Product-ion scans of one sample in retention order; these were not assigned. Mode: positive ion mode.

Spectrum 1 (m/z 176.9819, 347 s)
# MZ,rel. int. [%]
176.981,100
174.827,4
158.970,40
156.954,5
97.992,16

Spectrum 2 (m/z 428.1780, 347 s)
# MZ,rel. int. [%]
428.175,43
423.171,100
409.152,21
408.000,20
405.162,67
398.896,14
387.152,19
351.870,16
351.134,27
283.889,14

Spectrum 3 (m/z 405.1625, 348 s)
# MZ,rel. int. [%]
405.163,100
399.677,9
388.890,12
369.136,25
367.148,18
351.132,14
277.005,23
260.008,8
241.938,8
134.088,8

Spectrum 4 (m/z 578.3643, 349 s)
# MZ,rel. int. [%]
578.361,100
570.953,13
505.822,13
463.033,16
274.185,14
249.083,13
227.173,14
133.086,12
103.076,12
87.080,15

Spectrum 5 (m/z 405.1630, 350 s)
# MZ,rel. int. [%]
405.162,100
394.189,12
388.894,12
387.148,21
385.148,12
369.143,14
351.127,25
277.012,16
258.994,10
241.949,15

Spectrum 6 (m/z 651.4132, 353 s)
# MZ,rel. int. [%]
651.415,100
649.404,28
649.359,18
648.924,13
648.382,15
574.147,13
515.793,13
440.994,15
313.880,12
103.076,15

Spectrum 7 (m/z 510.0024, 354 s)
# MZ,rel. int. [%]
507.990,24
507.496,74
506.815,23
498.987,24
498.493,100
491.152,23
376.452,25
358.914,30
353.218,23
103.090,27

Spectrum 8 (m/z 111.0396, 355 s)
# MZ,rel. int. [%]
97.029,100
88.022,96
79.019,85

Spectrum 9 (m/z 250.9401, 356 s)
# MZ,rel. int. [%]
250.938,87
249.189,41
236.019,35
234.954,74
232.923,100
212.922,26
209.950,41
204.986,25
193.104,24
185.903,29

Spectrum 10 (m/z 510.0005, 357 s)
# MZ,rel. int. [%]
507.997,46
507.507,100
502.817,29
498.522,30
454.935,28
440.822,31
433.943,32
395.487,40
342.921,34
89.059,29

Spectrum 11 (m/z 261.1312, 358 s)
# MZ,rel. int. [%]
261.132,100
219.170,10
212.919,11
194.906,10
184.103,6
140.919,8

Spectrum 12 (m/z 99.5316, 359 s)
# MZ,rel. int. [%]
97.028,100
91.033,22
88.023,60
87.005,12
86.007,2
81.009,9
79.068,7
79.019,77

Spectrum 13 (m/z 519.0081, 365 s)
# MZ,rel. int. [%]
516.490,39
508.002,28
507.495,100
499.994,36
498.524,52
498.495,94
442.814,29
440.770,34
424.486,70
362.802,29

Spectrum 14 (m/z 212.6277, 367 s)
# MZ,rel. int. [%]
210.128,38
192.114,40
191.034,93
186.028,30
183.106,39
168.015,37
150.007,100
131.997,33
123.115,61
113.990,48

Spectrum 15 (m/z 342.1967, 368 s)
# MZ,rel. int. [%]
342.196,100
324.273,14
324.181,13
316.219,53
302.195,13
301.940,16
298.207,28
296.294,38
163.075,27
117.055,14

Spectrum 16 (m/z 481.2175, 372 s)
# MZ,rel. int. [%]
481.212,100
478.312,7
476.018,6
420.718,6
420.287,6
419.267,11
401.290,8
401.254,16
331.211,15
259.162,7

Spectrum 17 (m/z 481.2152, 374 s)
# MZ,rel. int. [%]
481.214,100
419.268,16
417.245,7
401.259,10
349.223,6
331.211,14
251.079,10
243.160,10
241.150,7
174.074,7

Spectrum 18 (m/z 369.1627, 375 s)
# MZ,rel. int. [%]
369.164,100
337.210,17
310.310,19
296.301,17
283.263,39
262.148,17
249.135,17
167.936,19
136.919,20
99.115,17

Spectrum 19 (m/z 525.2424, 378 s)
# MZ,rel. int. [%]
525.241,100
509.997,18
445.283,46
437.216,19
428.774,17
420.277,18
331.223,24
287.185,17
262.126,19
261.175,18

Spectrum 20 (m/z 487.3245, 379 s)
# MZ,rel. int. [%]
487.326,100
469.161,8
419.493,7
336.037,7
310.920,9
274.894,9
187.072,9
163.147,9
153.019,6
89.062,6

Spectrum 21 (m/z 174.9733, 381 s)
# MZ,rel. int. [%]
174.974,100
157.958,16
156.964,27

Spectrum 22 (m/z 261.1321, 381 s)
# MZ,rel. int. [%]
261.131,100
231.924,9
224.893,10
185.917,8
148.034,12
113.100,10

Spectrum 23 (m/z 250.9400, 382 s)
# MZ,rel. int. [%]
239.937,49
234.945,26
232.937,97
230.924,39
222.943,88
221.924,39
216.957,100
214.915,24
198.921,48
185.128,44

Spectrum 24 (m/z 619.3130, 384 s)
# MZ,rel. int. [%]
619.311,100
613.336,8
541.272,8
499.369,9
497.823,8
429.841,8
428.847,9
303.111,8
252.087,11
210.128,10

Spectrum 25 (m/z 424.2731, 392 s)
# MZ,rel. int. [%]
424.271,100
422.763,5
422.265,17
421.769,20
413.783,4
412.924,3
239.153,4
231.123,3
95.090,3
89.056,4

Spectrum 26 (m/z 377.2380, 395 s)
# MZ,rel. int. [%]
377.238,100
375.191,12
371.236,13
359.264,12
340.874,12
272.135,12
233.065,14
227.911,15
222.928,14
81.069,15

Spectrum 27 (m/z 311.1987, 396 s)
# MZ,rel. int. [%]
311.198,100
289.690,5
289.185,13
277.099,3
252.081,5
233.072,3
227.107,3
207.055,5
189.074,3
187.920,4

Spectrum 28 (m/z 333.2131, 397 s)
# MZ,rel. int. [%]
333.212,100
331.212,12
311.204,9
303.121,12
233.073,12
223.117,9
176.022,8
174.079,10
151.094,10
81.071,8

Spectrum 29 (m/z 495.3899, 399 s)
# MZ,rel. int. [%]
495.396,100
487.859,38
451.742,39
408.097,41
398.456,47
373.785,41
319.103,42
177.111,85
133.086,43
89.062,39

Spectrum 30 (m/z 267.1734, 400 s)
# MZ,rel. int. [%]
267.177,100
252.079,9
251.080,16
248.899,9
245.922,8
245.091,7
239.930,14
233.070,10
230.931,13
223.922,11

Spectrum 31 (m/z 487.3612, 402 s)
# MZ,rel. int. [%]
487.358,100
485.368,14
485.239,14
429.305,12
383.225,14
358.671,12
337.108,14
313.845,12
229.075,14
163.025,13

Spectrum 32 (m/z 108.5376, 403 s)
# MZ,rel. int. [%]
98.014,100
88.022,74
87.006,89
79.017,74

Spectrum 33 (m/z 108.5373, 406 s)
# MZ,rel. int. [%]
100.027,14
98.886,18
98.012,31
97.030,77
91.885,37
88.023,100
86.027,46
77.019,52

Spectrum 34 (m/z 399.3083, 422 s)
# MZ,rel. int. [%]
399.307,100
386.866,9
299.082,9
268.097,14
240.103,11
239.093,15
223.932,8
192.100,9
151.028,9
149.023,33

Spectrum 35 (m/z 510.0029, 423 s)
# MZ,rel. int. [%]
507.806,43
507.498,100
506.812,32
462.861,27
447.308,29
426.826,26
382.250,30
333.234,27
271.192,41
196.083,26

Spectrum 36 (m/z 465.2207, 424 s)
# MZ,rel. int. [%]
465.224,100
446.851,24
433.984,17
416.252,17
403.293,24
403.260,17
383.314,49
292.896,24
269.187,16
171.120,16

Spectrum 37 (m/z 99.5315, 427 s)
# MZ,rel. int. [%]
97.031,83
88.023,100
79.019,97

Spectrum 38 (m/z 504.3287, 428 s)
# MZ,rel. int. [%]
504.328,100
502.384,21
502.351,17
501.374,42
501.333,41
370.348,9
337.231,12
321.136,9
133.086,8
89.060,14

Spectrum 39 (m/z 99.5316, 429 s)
# MZ,rel. int. [%]
97.030,100
89.021,28
88.023,40
80.991,15

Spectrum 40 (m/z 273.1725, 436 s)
# MZ,rel. int. [%]
273.172,100
263.080,15
255.213,7
251.154,8
241.940,10
238.062,7
158.927,9
155.060,9
154.058,53
132.044,13

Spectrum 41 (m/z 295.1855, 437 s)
# MZ,rel. int. [%]
295.185,100
283.264,15
275.079,6
264.091,8
219.054,8
194.084,7
177.074,6
176.070,49
167.066,10
163.024,6

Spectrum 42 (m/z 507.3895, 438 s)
# MZ,rel. int. [%]
507.392,14
504.331,8
488.811,10
357.300,9
302.912,8
284.264,12
283.262,100
185.098,8
101.050,8
99.039,9

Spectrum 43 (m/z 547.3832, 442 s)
# MZ,rel. int. [%]
547.379,100
545.398,22
545.356,16
545.317,25
515.356,81
473.347,28
283.268,15
243.158,18
189.044,27
188.032,17

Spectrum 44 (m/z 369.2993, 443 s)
# MZ,rel. int. [%]
369.294,100
367.277,11
331.855,3
325.336,5
324.325,7
316.876,5
300.908,5
296.843,5
280.924,7
171.137,5

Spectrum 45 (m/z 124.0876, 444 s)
# MZ,rel. int. [%]
124.087,100
91.031,12

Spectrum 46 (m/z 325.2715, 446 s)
# MZ,rel. int. [%]
325.271,100
308.901,10
303.300,5
261.255,5

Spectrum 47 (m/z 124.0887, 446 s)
# MZ,rel. int. [%]
124.087,100
82.929,12

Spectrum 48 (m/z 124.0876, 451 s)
# MZ,rel. int. [%]
124.087,100
124.038,14
123.090,16
123.078,23

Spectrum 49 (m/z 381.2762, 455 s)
# MZ,rel. int. [%]
381.277,100
358.970,6
276.173,2
269.913,9
232.059,11
210.015,2
179.060,7
97.935,2

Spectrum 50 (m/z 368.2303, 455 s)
# MZ,rel. int. [%]
368.231,100
346.175,24
324.324,49
311.292,8
302.886,21
301.217,20
300.912,29
293.089,21
257.118,18
193.942,25

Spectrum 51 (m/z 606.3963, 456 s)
# MZ,rel. int. [%]
606.395,100
604.453,8
603.488,4
603.445,19
603.386,6
603.162,4
532.379,5
336.848,4
279.084,4
251.083,4

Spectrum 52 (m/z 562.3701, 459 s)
# MZ,rel. int. [%]
562.365,100
559.324,5
559.140,7
518.840,6
487.294,5
485.378,10
441.343,6
432.192,6
315.279,5
210.117,6

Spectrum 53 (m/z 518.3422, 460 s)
# MZ,rel. int. [%]
518.341,100
516.354,8
516.314,5
515.399,7
515.353,7
507.510,8
498.993,10
486.350,5
472.966,5
232.928,6

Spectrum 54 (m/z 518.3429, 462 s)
# MZ,rel. int. [%]
518.348,100
515.328,17
515.197,11
507.499,13
507.285,14
486.385,14
485.437,11
485.338,22
442.488,15
356.128,13

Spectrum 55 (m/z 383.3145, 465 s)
# MZ,rel. int. [%]
383.318,100
381.301,15
356.876,7
339.213,7
324.331,18
311.284,9
300.869,8
267.140,10
239.070,7
197.008,6

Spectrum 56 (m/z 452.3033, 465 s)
# MZ,rel. int. [%]
452.303,100
450.300,26
449.792,41
391.323,16
377.217,25
364.042,5
307.161,20
247.173,15
177.111,29
101.060,21

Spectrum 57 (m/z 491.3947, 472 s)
# MZ,rel. int. [%]
488.344,6
429.359,19
428.858,7
386.346,7
385.330,19
382.194,7
312.298,37
311.293,100
182.165,6
102.079,7

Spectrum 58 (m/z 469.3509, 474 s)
# MZ,rel. int. [%]
469.351,100
467.707,5
408.344,7
408.324,8
390.229,8
320.856,7
317.254,9
243.215,9
234.967,8
174.069,8

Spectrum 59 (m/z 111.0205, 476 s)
# MZ,rel. int. [%]
111.094,52
111.070,41
110.107,24
110.073,100

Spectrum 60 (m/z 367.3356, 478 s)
# MZ,rel. int. [%]
367.335,100
365.087,25
358.204,28
324.327,59
284.146,36
278.236,29
266.950,25
219.211,34
205.193,34
159.116,28

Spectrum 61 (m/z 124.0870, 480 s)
# MZ,rel. int. [%]
124.088,100
107.062,7

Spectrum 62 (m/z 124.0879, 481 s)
# MZ,rel. int. [%]
124.114,11
124.087,100
124.038,7
123.962,4
123.118,6
123.091,10

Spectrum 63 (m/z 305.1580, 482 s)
# MZ,rel. int. [%]
305.156,100
217.886,6
194.902,6
180.978,2

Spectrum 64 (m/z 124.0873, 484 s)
# MZ,rel. int. [%]
124.109,5
124.086,100
124.036,5
123.091,13

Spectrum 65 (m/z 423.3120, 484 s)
# MZ,rel. int. [%]
423.308,100
378.871,10
360.851,9
281.300,5
241.191,7
240.925,14
193.981,5
145.126,8
111.116,9
80.947,10

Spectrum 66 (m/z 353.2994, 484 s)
# MZ,rel. int. [%]
353.296,100
351.284,17
344.914,20
334.291,24
296.175,43
295.287,20
236.121,7
222.901,20
186.226,33
165.092,26

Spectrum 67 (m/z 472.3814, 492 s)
# MZ,rel. int. [%]
472.381,100
454.373,7
330.241,7
275.014,6
255.170,8
217.193,12
215.121,6
196.132,16
191.141,7
131.084,6

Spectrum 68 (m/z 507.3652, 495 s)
# MZ,rel. int. [%]
507.366,100
491.227,22
481.889,17
476.780,27
463.812,19
411.812,24
272.907,16
239.236,16
225.115,23
188.131,22

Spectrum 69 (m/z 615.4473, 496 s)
# MZ,rel. int. [%]
615.442,100
613.452,20
583.418,8
517.355,14
516.358,27
515.356,92
473.350,29
367.276,8
314.135,7
90.063,8

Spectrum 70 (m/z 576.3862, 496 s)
# MZ,rel. int. [%]
576.380,100
574.417,12
567.298,10
538.190,9
416.845,11
381.288,9
380.274,12
338.868,10
329.204,10
311.288,14

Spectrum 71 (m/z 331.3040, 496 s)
# MZ,rel. int. [%]
331.306,100
329.282,18
284.818,18
279.828,5
195.211,26
149.062,7
79.019,26

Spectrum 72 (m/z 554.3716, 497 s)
# MZ,rel. int. [%]
539.439,69
528.991,68
444.770,100
392.939,70
390.937,76
377.012,65
349.131,89
251.064,91
223.101,90
115.964,90

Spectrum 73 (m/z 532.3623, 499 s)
# MZ,rel. int. [%]
532.366,100
530.377,22
529.434,19
482.188,24
433.303,22
377.206,22
326.837,24
311.286,23
257.211,19
231.206,19

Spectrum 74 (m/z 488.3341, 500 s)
# MZ,rel. int. [%]
488.335,90
485.321,82
427.340,84
408.789,100
351.196,75
311.301,74
308.913,95
291.801,96
283.227,100
101.069,83

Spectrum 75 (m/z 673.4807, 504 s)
# MZ,rel. int. [%]
673.482,100
669.938,15
601.430,21
574.395,16
573.395,44
439.339,15
373.046,27
314.319,14
242.882,15
221.140,18

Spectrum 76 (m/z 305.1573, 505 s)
# MZ,rel. int. [%]
305.158,100
290.829,2
273.921,4
264.039,9
193.104,2
164.903,19

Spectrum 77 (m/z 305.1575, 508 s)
# MZ,rel. int. [%]
305.157,100
295.772,2
281.901,7
280.844,8
218.936,11
181.069,10
162.914,6
104.924,2

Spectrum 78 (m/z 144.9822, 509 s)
# MZ,rel. int. [%]
144.981,100
121.967,44

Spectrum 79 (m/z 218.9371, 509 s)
# MZ,rel. int. [%]
218.935,65
200.927,100
184.894,20
122.081,19
80.946,10

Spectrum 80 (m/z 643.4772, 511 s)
# MZ,rel. int. [%]
643.474,100
611.352,5
598.755,6
596.784,5
502.762,6
500.354,5
240.914,5
239.151,5
171.140,5
117.091,6

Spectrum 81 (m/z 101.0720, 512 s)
# MZ,rel. int. [%]
101.106,15
101.072,100

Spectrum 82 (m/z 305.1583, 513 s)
# MZ,rel. int. [%]
305.157,100
286.861,5
218.932,7
138.913,10
130.081,9

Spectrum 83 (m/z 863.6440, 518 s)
# MZ,rel. int. [%]
863.644,100
860.083,2
847.761,2
826.526,3
823.545,2
802.493,3
794.311,4
547.373,4
269.253,2
232.961,2

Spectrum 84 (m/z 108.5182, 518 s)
# MZ,rel. int. [%]
108.055,100

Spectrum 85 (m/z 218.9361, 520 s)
# MZ,rel. int. [%]
218.937,100
202.926,21
200.928,83
162.098,25
80.948,26

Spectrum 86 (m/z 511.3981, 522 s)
# MZ,rel. int. [%]
511.392,100
493.381,6
489.801,5
399.758,8
383.995,8
330.855,9
311.293,8
262.862,10
255.249,7
240.901,9

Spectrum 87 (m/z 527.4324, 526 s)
# MZ,rel. int. [%]
527.427,100
524.443,5
501.769,6
491.050,9
462.751,7
460.842,5
358.849,8
320.856,7
267.139,5
199.106,8

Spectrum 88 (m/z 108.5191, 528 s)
# MZ,rel. int. [%]
108.082,100

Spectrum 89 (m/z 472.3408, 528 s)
# MZ,rel. int. [%]
472.334,100
470.451,37
470.382,33
455.028,52
449.186,48
433.948,41
356.961,35
284.824,42
234.112,35
184.884,39

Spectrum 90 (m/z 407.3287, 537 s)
# MZ,rel. int. [%]
407.329,100
405.329,13
405.255,10
405.171,19
360.818,9
359.828,9
286.873,12
271.012,11
269.015,14
268.898,11

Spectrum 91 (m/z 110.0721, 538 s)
# MZ,rel. int. [%]
110.073,100
109.074,34

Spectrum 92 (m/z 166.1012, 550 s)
# MZ,rel. int. [%]
150.121,51
148.087,21
125.086,30
124.087,100
110.067,21

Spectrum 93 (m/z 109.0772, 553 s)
# MZ,rel. int. [%]
109.076,100

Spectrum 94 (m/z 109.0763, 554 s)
# MZ,rel. int. [%]
109.134,12
109.115,12
109.073,100
108.517,40

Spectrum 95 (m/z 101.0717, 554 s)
# MZ,rel. int. [%]
101.269,3
101.070,100
100.072,12

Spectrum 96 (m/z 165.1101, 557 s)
# MZ,rel. int. [%]
165.108,100
148.083,26
125.090,19
124.088,27

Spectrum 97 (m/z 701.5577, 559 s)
# MZ,rel. int. [%]
701.554,100
699.535,23
699.445,6
698.971,7
697.084,5
660.974,5
653.755,5
587.371,6
577.391,5
378.856,6

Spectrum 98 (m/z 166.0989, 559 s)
# MZ,rel. int. [%]
166.099,100
124.086,46

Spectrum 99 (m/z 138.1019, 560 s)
# MZ,rel. int. [%]
138.101,100
93.475,2

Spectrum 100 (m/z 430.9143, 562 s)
# MZ,rel. int. [%]
429.327,31
429.262,27
371.175,32
340.874,34
304.861,26
300.893,100
241.922,52
226.950,59
176.974,31
90.980,93

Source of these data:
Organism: Homo sapiens
Instrument: maXis
Preparation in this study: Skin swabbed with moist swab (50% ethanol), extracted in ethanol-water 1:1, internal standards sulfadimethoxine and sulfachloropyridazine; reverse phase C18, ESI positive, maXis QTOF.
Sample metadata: method: C18 reverse phase, ESI positive, maXis; clinical group: healthy; extract: ethanol-water 1:1; material: facial skin swab
Project: Shiseido skin samples
